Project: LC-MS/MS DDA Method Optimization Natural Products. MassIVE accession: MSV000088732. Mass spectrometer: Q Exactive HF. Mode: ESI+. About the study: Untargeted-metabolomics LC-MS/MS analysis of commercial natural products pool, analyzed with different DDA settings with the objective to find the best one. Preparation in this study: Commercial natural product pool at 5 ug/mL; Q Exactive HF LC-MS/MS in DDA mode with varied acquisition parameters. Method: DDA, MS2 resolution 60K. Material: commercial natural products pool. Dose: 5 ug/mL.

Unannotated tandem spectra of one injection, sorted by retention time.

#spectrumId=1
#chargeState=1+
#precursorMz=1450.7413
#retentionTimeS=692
m/z	RA
289.177	0.06
375.214	0.36
429.260	0.14
442.142	0.05
447.271	0.06
461.287	0.10
469.292	0.05
479.298	0.06
496.188	0.07
514.199	0.09
554.230	0.06
640.267	0.16
661.392	0.55
675.407	0.22
676.411	0.08
691.403	0.15
693.418	0.68
694.421	0.22
695.424	0.05
710.309	0.31
728.319	1.00
758.329	0.13
END

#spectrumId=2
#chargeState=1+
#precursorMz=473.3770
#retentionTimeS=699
m/z	RA
57.071	0.08
64.978	0.12
74.097	1.00
90.977	0.06
132.987	0.05
162.013	0.04
216.819	0.50
216.824	0.14
226.897	0.04
303.322	0.06
303.333	0.09
356.197	0.04
END

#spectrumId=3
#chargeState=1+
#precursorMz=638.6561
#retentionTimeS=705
m/z	RA
54.079	0.05
57.071	0.06
64.978	0.07
74.097	0.57
128.045	0.05
133.075	0.05
141.086	0.05
159.998	0.05
224.246	0.10
266.952	0.05
281.295	0.31
282.279	1.00
299.305	0.33
303.330	0.06
309.326	0.26
310.310	0.95
315.688	0.05
327.337	0.23
378.373	0.05
424.110	0.05
549.196	0.05
565.568	0.08
END

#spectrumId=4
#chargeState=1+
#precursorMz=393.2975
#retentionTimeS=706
m/z	RA
58.983	0.05
74.097	0.09
76.030	0.04
82.889	0.04
90.977	0.04
97.868	0.04
101.105	0.04
110.057	0.04
120.077	0.04
143.969	0.04
161.014	0.04
170.023	0.04
191.948	0.05
235.820	0.04
281.172	0.06
303.323	0.12
303.333	0.13
388.472	0.04
393.297	1.00
END

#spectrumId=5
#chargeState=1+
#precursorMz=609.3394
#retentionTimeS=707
m/z	RA
61.016	0.04
64.978	0.12
73.061	0.04
74.097	0.09
90.977	0.05
106.008	0.04
132.987	0.08
176.038	0.04
224.248	0.04
224.254	0.11
228.914	0.04
264.716	0.04
303.137	0.04
373.033	0.04
443.238	0.04
452.775	0.03
452.984	0.04
556.099	0.04
609.340	1.00
END

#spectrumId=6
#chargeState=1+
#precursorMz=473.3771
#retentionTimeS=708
m/z	RA
57.071	0.06
64.978	0.30
70.979	0.05
74.097	1.00
75.100	0.06
132.987	0.23
191.882	0.06
229.002	0.06
244.025	0.06
264.049	0.08
279.125	0.06
295.737	0.05
303.325	0.09
304.841	0.06
330.178	0.06
389.350	0.06
402.666	0.07
410.432	0.07
415.258	0.07
456.890	0.07
END

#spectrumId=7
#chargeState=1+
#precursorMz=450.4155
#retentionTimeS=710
m/z	RA
57.071	0.10
74.097	1.00
303.326	0.07
END

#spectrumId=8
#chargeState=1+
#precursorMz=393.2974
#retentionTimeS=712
m/z	RA
55.964	0.05
74.097	0.08
91.991	0.05
131.986	0.06
173.834	0.05
303.328	0.33
356.707	0.06
383.652	0.05
393.297	1.00
END

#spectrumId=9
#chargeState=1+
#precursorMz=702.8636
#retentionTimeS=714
m/z	RA
90.977	0.73
158.964	0.65
218.227	0.05
226.951	1.00
362.926	0.06
END

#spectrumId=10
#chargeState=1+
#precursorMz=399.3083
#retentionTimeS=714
m/z	RA
52.081	0.02
57.941	0.02
74.097	0.19
90.064	0.02
95.031	0.02
103.021	0.02
162.040	0.02
162.044	0.02
254.268	0.02
274.310	0.02
281.021	0.02
288.183	0.03
290.183	0.02
291.237	0.02
293.302	0.02
303.331	0.11
338.412	0.03
399.308	1.00
END

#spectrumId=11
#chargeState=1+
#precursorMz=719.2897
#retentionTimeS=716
m/z	RA
64.978	0.07
90.977	0.06
95.086	0.06
207.099	0.09
239.125	0.12
280.034	0.08
295.045	0.17
296.053	0.23
297.056	0.10
417.118	0.14
418.124	0.09
446.120	0.15
447.127	0.06
475.158	0.06
504.162	0.15
547.178	0.06
573.231	0.53
574.241	1.00
633.251	0.14
659.266	0.48
660.277	0.88
719.287	0.45
END

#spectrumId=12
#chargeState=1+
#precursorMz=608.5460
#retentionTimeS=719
m/z	RA
57.071	0.15
64.978	0.05
74.097	1.00
327.078	0.08
328.081	0.07
383.141	0.05
384.144	0.06
440.206	0.09
496.269	0.11
END

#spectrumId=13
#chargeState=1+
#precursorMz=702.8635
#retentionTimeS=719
m/z	RA
90.977	0.69
158.964	0.59
226.951	1.00
362.926	0.06
END

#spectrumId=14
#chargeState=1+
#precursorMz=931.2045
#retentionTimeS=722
m/z	RA
69.937	0.06
74.097	0.08
90.977	0.11
100.084	0.05
224.252	0.11
226.951	0.08
232.767	0.06
293.924	0.06
303.330	0.06
359.719	0.05
396.090	0.05
408.960	0.06
477.770	0.05
510.412	0.06
514.021	0.05
578.673	0.06
588.058	0.06
720.243	0.06
748.063	0.06
796.005	0.07
907.959	0.05
931.204	1.00
END

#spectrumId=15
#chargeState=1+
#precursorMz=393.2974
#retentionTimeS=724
m/z	RA
52.994	0.05
64.978	0.06
74.097	0.06
100.896	0.06
224.246	0.17
281.172	0.07
341.087	0.06
341.658	0.07
349.319	0.06
369.167	0.06
393.297	1.00
END

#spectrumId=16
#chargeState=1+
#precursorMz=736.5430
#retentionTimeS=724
m/z	RA
57.071	0.12
74.097	1.00
383.140	0.05
439.203	0.07
495.266	0.11
551.328	0.04
607.391	0.04
END

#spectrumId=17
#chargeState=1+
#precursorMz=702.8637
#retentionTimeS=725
m/z	RA
74.097	0.04
90.977	0.64
158.964	0.53
226.951	1.00
362.926	0.05
END

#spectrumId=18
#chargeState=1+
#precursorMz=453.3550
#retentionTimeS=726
m/z	RA
52.936	0.03
53.015	0.03
74.940	0.03
140.147	0.03
217.791	0.06
217.795	0.11
217.801	0.22
253.117	0.04
288.763	0.04
299.211	0.03
303.324	0.07
303.334	0.07
379.867	0.04
381.233	0.04
385.178	0.05
407.349	0.06
453.355	1.00
END

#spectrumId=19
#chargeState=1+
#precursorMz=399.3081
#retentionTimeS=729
m/z	RA
51.948	0.02
55.992	0.02
55.995	0.02
64.978	0.04
68.090	0.02
68.936	0.02
71.995	0.02
74.097	0.17
87.071	0.02
108.886	0.02
120.092	0.02
205.018	0.02
216.813	0.06
216.816	0.13
216.823	0.20
303.328	0.09
379.991	0.02
399.308	1.00
END

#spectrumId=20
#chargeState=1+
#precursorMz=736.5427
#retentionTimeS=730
m/z	RA
57.071	0.10
74.097	1.00
90.977	0.06
219.000	0.04
219.007	0.06
383.141	0.06
439.203	0.07
495.265	0.11
551.328	0.06
END

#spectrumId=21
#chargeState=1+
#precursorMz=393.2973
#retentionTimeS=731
m/z	RA
51.976	0.04
64.978	0.09
74.097	0.08
74.934	0.05
84.026	0.05
110.863	0.05
130.115	0.05
131.009	0.06
151.848	0.05
151.983	0.04
204.883	0.05
303.328	0.43
388.877	0.05
393.297	1.00
END

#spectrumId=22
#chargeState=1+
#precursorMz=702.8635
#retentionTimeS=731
m/z	RA
90.977	0.70
158.964	0.60
226.951	1.00
362.926	0.05
END

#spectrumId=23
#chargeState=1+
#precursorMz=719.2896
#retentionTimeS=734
m/z	RA
64.978	0.14
90.977	0.17
145.062	0.09
158.964	0.12
207.099	0.10
226.951	0.16
295.045	0.17
296.054	0.18
303.325	0.19
417.118	0.11
418.124	0.11
446.120	0.15
463.303	0.07
475.158	0.07
504.161	0.08
547.176	0.12
573.231	0.28
574.241	1.00
633.250	0.10
659.266	0.42
660.277	0.71
719.287	0.53
END

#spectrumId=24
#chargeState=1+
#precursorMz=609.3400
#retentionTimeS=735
m/z	RA
64.978	0.11
73.103	0.02
74.097	0.03
77.094	0.03
90.977	0.03
109.928	0.03
115.125	0.02
126.973	0.03
132.987	0.05
139.143	0.02
182.900	0.03
200.952	0.08
202.783	0.03
218.230	0.04
218.234	0.08
218.240	0.15
265.788	0.03
268.961	0.03
275.806	0.02
303.329	0.08
476.945	0.03
609.339	1.00
END

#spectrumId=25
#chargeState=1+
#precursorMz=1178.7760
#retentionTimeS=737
m/z	RA
90.977	0.31
158.964	0.34
226.951	1.00
294.938	0.05
303.331	0.08
362.926	0.28
430.913	0.31
498.901	0.08
END

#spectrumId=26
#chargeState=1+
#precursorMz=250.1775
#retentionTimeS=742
m/z	RA
83.876	0.05
90.977	0.06
114.111	0.06
134.108	0.06
187.802	0.07
224.243	0.15
250.178	1.00
END

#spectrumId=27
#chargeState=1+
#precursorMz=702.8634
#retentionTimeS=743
m/z	RA
90.977	0.72
158.964	0.63
226.951	1.00
362.926	0.05
END

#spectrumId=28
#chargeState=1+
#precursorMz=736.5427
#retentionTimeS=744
m/z	RA
57.071	0.12
74.097	1.00
90.977	0.11
158.964	0.06
226.952	0.09
383.140	0.06
439.202	0.07
495.266	0.07
END

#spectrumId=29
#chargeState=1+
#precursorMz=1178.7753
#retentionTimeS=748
m/z	RA
90.977	0.25
158.964	0.34
219.002	0.06
226.951	1.00
294.939	0.04
362.926	0.27
430.914	0.31
498.901	0.06
END

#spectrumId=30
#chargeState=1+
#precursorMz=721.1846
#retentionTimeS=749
m/z	RA
69.957	0.06
90.977	0.14
100.076	0.12
107.967	0.06
159.998	0.14
200.879	0.06
226.951	0.06
295.045	0.08
296.049	0.06
303.323	0.24
303.334	0.22
399.835	0.06
475.886	0.06
575.243	0.12
576.041	0.06
576.247	0.09
629.255	0.25
646.249	0.06
661.280	0.19
662.286	0.09
689.274	0.17
721.185	1.00
END

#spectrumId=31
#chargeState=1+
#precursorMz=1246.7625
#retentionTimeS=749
m/z	RA
90.977	0.23
158.964	0.36
226.951	1.00
294.939	0.06
362.926	0.32
430.914	0.31
498.901	0.10
END

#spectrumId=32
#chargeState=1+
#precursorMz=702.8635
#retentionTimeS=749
m/z	RA
90.977	0.69
158.964	0.60
226.951	1.00
362.926	0.05
END

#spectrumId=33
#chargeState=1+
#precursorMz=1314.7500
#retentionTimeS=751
m/z	RA
90.977	0.17
158.964	0.33
216.821	0.13
226.951	1.00
294.939	0.06
303.328	0.04
362.926	0.23
430.914	0.32
498.901	0.10
566.888	0.08
END

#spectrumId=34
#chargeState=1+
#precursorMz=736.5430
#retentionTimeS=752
m/z	RA
57.071	0.17
74.097	1.00
90.977	0.11
158.964	0.10
224.251	0.08
226.952	0.08
439.203	0.05
495.266	0.07
551.328	0.04
END

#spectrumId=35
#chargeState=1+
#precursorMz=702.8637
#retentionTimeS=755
m/z	RA
90.977	0.79
158.964	0.65
226.951	1.00
362.926	0.05
END

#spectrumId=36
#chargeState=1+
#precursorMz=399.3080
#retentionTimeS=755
m/z	RA
51.923	0.02
52.951	0.02
62.936	0.02
64.978	0.03
66.951	0.02
67.064	0.02
74.097	0.04
100.029	0.02
108.963	0.02
116.094	0.02
130.161	0.02
132.029	0.03
151.107	0.02
171.791	0.03
218.254	0.02
230.059	0.02
274.301	0.02
303.328	0.07
303.951	0.02
399.308	1.00
END

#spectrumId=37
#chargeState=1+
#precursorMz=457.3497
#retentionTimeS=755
m/z	RA
74.097	0.09
91.032	0.03
133.081	0.04
171.014	0.03
177.947	0.03
184.889	0.11
184.980	0.08
224.245	0.05
224.252	0.07
233.886	0.03
252.967	0.07
288.985	0.04
289.114	0.03
303.328	0.06
309.130	0.03
317.940	0.03
331.787	0.03
340.998	0.04
414.986	0.03
457.350	1.00
END

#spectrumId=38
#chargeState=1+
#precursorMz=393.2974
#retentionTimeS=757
m/z	RA
62.978	0.06
64.978	0.09
74.097	0.09
99.059	0.06
108.095	0.06
120.987	0.08
122.049	0.06
136.092	0.06
148.889	0.06
172.143	0.06
202.904	0.07
253.039	0.06
303.325	0.40
322.786	0.06
393.297	1.00
END

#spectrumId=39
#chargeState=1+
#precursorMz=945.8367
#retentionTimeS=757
m/z	RA
90.977	0.54
99.866	0.05
129.988	0.66
138.985	0.05
158.964	0.41
159.998	0.06
172.068	0.05
197.975	0.24
200.138	0.05
224.246	0.05
224.253	0.12
226.951	0.96
256.066	0.05
265.962	1.00
340.016	0.06
362.926	0.20
401.937	0.23
467.755	0.05
573.372	0.06
634.570	0.05
707.305	0.05
922.181	0.06
END

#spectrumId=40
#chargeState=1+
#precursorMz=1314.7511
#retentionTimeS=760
m/z	RA
90.977	0.20
158.964	0.29
226.951	1.00
294.939	0.06
362.926	0.31
430.914	0.35
498.901	0.13
566.888	0.09
END

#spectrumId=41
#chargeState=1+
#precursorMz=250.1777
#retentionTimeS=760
m/z	RA
53.941	0.06
66.894	0.06
69.905	0.06
105.931	0.06
167.153	0.07
174.003	0.06
221.058	0.06
224.245	0.14
238.193	0.07
246.090	0.07
250.178	1.00
END

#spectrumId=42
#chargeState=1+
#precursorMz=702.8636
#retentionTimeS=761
m/z	RA
90.977	0.72
158.964	0.63
226.951	1.00
362.926	0.05
END

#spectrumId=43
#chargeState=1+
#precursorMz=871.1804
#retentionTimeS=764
m/z	RA
62.028	0.06
70.989	0.05
74.097	0.09
90.977	0.56
93.070	0.06
109.009	0.05
138.965	0.05
158.107	0.06
158.964	0.56
203.824	0.06
226.951	1.00
230.100	0.05
261.777	0.06
280.704	0.06
303.330	0.32
314.751	0.06
318.091	0.06
356.929	0.06
362.926	0.12
653.903	0.05
686.877	0.05
848.122	0.07
END

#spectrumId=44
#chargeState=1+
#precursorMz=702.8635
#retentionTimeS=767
m/z	RA
90.977	0.71
158.964	0.58
226.951	1.00
362.926	0.05
END

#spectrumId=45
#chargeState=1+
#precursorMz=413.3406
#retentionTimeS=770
m/z	RA
57.071	0.10
74.097	1.00
224.259	0.04
END

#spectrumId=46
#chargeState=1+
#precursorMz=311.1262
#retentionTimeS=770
m/z	RA
142.939	1.00
175.034	0.18
311.126	0.49
END

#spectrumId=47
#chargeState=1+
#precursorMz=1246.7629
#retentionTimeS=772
m/z	RA
90.977	0.20
158.964	0.32
226.951	1.00
294.939	0.06
362.926	0.29
430.914	0.33
498.901	0.08
566.889	0.05
END

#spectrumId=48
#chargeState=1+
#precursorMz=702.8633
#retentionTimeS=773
m/z	RA
90.977	0.74
158.964	0.63
226.951	1.00
362.926	0.05
END

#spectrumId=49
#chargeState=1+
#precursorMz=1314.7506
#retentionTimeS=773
m/z	RA
90.977	0.19
158.964	0.29
226.951	1.00
294.938	0.06
362.926	0.29
430.913	0.32
498.901	0.10
566.888	0.07
END

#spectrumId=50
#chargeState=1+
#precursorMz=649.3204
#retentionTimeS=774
m/z	RA
64.978	0.03
90.977	0.09
93.060	0.02
111.891	0.02
112.874	0.02
125.843	0.02
147.902	0.02
158.964	0.04
217.793	0.13
217.799	0.07
222.141	0.02
226.952	0.02
246.888	0.02
262.988	0.02
303.332	0.03
383.799	0.02
419.202	0.02
519.692	0.02
529.371	0.21
569.361	0.02
596.876	0.02
649.320	1.00
END

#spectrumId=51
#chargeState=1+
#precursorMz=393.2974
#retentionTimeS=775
m/z	RA
74.097	0.13
102.019	0.05
108.919	0.06
120.987	0.07
126.886	0.07
128.124	0.06
141.978	0.06
184.167	0.07
192.774	0.06
218.770	0.49
228.177	0.06
294.072	0.06
303.327	0.15
347.313	0.06
387.239	0.06
393.297	1.00
END

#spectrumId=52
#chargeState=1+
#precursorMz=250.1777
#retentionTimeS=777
m/z	RA
52.907	0.05
54.899	0.05
80.112	0.06
85.033	0.08
95.064	0.06
141.007	0.06
145.879	0.06
160.028	0.06
199.016	0.07
224.239	0.08
224.246	0.19
242.885	0.07
250.178	1.00
END

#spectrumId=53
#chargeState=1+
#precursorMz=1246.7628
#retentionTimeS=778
m/z	RA
90.977	0.23
158.964	0.35
226.951	1.00
294.939	0.05
362.926	0.27
430.914	0.28
498.901	0.06
566.888	0.05
END

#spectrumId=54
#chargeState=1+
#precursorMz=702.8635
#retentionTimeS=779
m/z	RA
90.977	0.68
158.964	0.57
226.951	1.00
362.926	0.06
END

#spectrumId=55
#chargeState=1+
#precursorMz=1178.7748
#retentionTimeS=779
m/z	RA
90.977	0.25
158.964	0.37
226.951	1.00
294.939	0.05
362.926	0.28
430.913	0.29
498.901	0.06
END

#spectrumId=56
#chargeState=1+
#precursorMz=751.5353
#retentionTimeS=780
m/z	RA
57.071	0.08
74.097	1.00
217.792	0.20
217.799	0.08
303.325	0.06
598.489	0.06
END

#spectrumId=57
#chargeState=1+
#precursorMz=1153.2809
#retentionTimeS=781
m/z	RA
90.977	0.10
93.913	0.03
99.918	0.03
128.141	0.04
132.987	0.03
158.964	0.06
159.998	0.06
167.900	0.03
224.249	0.04
224.255	0.08
226.952	0.15
303.329	0.03
362.926	0.04
502.949	0.03
535.229	0.03
609.166	0.03
647.972	0.04
654.230	0.03
830.264	0.03
1079.370	0.03
1125.155	0.03
1153.281	1.00
END

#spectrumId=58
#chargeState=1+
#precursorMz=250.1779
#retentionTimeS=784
m/z	RA
54.008	0.06
56.939	0.06
67.948	0.06
69.990	0.07
70.975	0.07
80.911	0.06
82.024	0.08
146.866	0.07
149.008	0.07
157.039	0.06
209.999	0.06
217.224	0.06
217.744	0.14
242.082	0.06
250.178	1.00
END

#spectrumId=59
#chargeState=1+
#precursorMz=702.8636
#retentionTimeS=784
m/z	RA
90.977	0.75
158.964	0.60
226.951	1.00
362.926	0.05
END

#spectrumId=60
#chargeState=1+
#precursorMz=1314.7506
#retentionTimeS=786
m/z	RA
90.977	0.19
158.964	0.29
226.951	1.00
294.939	0.06
362.926	0.29
430.914	0.37
498.901	0.12
566.889	0.08
END

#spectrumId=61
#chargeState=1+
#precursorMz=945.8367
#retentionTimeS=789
m/z	RA
90.977	0.52
129.988	0.62
158.964	0.41
197.975	0.22
224.247	0.08
224.253	0.05
226.951	0.99
265.962	1.00
294.939	0.04
303.330	0.04
362.926	0.15
401.936	0.19
469.925	0.04
684.138	0.04
796.237	0.04
863.265	0.04
END

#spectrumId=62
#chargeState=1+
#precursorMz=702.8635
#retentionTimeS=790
m/z	RA
90.977	0.67
158.964	0.60
226.951	1.00
362.926	0.06
END

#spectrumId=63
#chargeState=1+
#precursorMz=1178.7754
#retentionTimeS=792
m/z	RA
90.977	0.23
158.964	0.36
226.951	1.00
294.939	0.05
362.926	0.31
430.914	0.28
498.901	0.07
END
